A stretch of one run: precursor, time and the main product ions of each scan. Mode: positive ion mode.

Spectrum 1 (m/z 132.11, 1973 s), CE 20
86.10=100

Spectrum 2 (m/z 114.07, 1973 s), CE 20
70.07=92
114.07=100

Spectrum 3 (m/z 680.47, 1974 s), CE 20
607.40=26
663.46=100
664.47=42
665.47=12

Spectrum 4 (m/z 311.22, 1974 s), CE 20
91.06=100
149.03=30
311.21=43

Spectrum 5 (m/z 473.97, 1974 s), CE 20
464.96=59
473.97=100

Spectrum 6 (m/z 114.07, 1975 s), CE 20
70.07=99
114.07=100

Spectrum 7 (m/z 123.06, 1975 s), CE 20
80.05=100

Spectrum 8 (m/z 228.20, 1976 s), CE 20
83.09=40
95.09=100
109.11=65

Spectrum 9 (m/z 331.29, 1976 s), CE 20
91.06=100

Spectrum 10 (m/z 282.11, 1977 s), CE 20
73.03=67
282.11=100

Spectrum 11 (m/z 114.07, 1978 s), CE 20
70.07=89
114.07=100

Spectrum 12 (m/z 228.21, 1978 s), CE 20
81.07=80
83.09=78
95.09=100
97.11=67
109.11=54

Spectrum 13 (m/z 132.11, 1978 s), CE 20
86.10=100

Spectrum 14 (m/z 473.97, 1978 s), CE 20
464.96=77
473.96=100

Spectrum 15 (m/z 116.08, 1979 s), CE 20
70.07=25
72.08=100

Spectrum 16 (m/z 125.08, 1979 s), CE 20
125.08=100

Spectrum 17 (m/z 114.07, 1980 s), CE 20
70.07=100
114.07=65

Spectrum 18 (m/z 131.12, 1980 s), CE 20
86.10=100

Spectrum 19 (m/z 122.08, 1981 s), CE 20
84.05=47
122.10=100

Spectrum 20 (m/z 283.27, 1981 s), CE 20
282.11=100

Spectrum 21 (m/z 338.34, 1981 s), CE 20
90.06=100
338.35=64

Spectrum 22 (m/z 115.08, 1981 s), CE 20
70.07=85
72.08=100

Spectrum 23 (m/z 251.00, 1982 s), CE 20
196.97=48
223.98=100
241.99=72
251.00=49

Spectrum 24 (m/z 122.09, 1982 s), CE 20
122.10=100

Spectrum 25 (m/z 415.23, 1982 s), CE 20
119.09=100

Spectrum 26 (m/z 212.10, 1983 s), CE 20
212.10=100

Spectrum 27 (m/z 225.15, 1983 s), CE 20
67.06=68
95.09=100

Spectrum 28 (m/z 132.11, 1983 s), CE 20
86.10=100
89.07=29

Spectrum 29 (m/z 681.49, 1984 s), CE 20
607.40=22
608.40=12
663.47=100
664.47=45
665.47=12

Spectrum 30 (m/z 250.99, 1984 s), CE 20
196.97=50
223.98=100
241.99=85
250.99=36

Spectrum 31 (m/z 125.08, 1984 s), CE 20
125.08=100

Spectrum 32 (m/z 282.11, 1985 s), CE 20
73.03=82
282.11=100

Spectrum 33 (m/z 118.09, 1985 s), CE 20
70.07=14
72.08=100

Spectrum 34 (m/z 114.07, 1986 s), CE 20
70.07=89
114.07=100

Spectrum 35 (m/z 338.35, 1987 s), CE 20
90.06=96
97.11=54
338.35=100

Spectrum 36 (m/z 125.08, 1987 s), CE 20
84.05=65
125.08=100

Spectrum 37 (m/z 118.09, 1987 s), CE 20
72.08=100

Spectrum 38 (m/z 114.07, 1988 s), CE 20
70.07=68
114.07=100

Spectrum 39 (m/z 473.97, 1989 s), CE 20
473.96=100

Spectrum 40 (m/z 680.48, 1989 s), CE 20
607.40=19
663.46=100
664.46=41
665.47=11

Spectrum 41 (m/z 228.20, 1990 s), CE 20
81.07=41
95.09=100
109.11=42

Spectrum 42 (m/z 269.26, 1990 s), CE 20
223.98=59
241.99=48
250.99=100
251.99=33

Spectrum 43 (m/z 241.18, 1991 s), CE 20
160.10=100

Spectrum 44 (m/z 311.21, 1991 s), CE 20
91.06=100
149.03=35
311.21=48

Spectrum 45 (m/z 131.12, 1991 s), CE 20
86.10=100
89.07=18
131.12=14

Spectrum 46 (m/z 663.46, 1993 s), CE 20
663.46=100

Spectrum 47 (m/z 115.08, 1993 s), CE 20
70.07=60
72.08=100

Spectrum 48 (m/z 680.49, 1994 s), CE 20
607.40=26
663.46=100
664.47=53
665.47=13

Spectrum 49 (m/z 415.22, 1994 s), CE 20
119.09=100

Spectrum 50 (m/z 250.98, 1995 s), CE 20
196.97=52
223.98=100
241.99=95
250.99=33

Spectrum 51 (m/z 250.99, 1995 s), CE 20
196.97=91
223.98=99
241.99=100
250.99=61

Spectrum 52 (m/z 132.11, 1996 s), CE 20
86.10=100

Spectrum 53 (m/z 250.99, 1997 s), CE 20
196.97=61
223.98=100
241.99=69
251.00=43

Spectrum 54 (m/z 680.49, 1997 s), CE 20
607.40=18
608.40=9
663.47=100
664.47=45
665.47=13

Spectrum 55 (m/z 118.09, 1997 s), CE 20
72.08=100

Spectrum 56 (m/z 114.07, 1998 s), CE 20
70.07=58
114.07=100

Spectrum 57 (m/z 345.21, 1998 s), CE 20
161.07=100

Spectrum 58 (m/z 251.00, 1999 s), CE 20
196.97=54
223.98=100
241.99=90
250.99=35

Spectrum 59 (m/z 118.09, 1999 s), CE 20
72.08=100

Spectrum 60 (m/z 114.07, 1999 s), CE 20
70.07=100
114.07=98

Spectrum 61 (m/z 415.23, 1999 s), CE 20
119.09=100

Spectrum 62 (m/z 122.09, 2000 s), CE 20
122.10=100

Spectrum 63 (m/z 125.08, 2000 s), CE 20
84.05=100
125.08=97

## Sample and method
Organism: Homo sapiens
Mass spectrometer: Bruker Impact II QqTOF
Preparation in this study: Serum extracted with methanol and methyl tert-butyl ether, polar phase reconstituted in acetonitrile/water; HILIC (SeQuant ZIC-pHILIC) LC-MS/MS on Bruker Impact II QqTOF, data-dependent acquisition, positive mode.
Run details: method: HILIC; SeQuant ZIC-pHILIC Column; Bruker Impact II QqTOF; material: serum; clinical group: decompensated NAFLD-related cirrhosis; chromatography: HILIC; SeQuant ZIC-pHILIC Column
Study: Cirrhosis-related metabolomics study
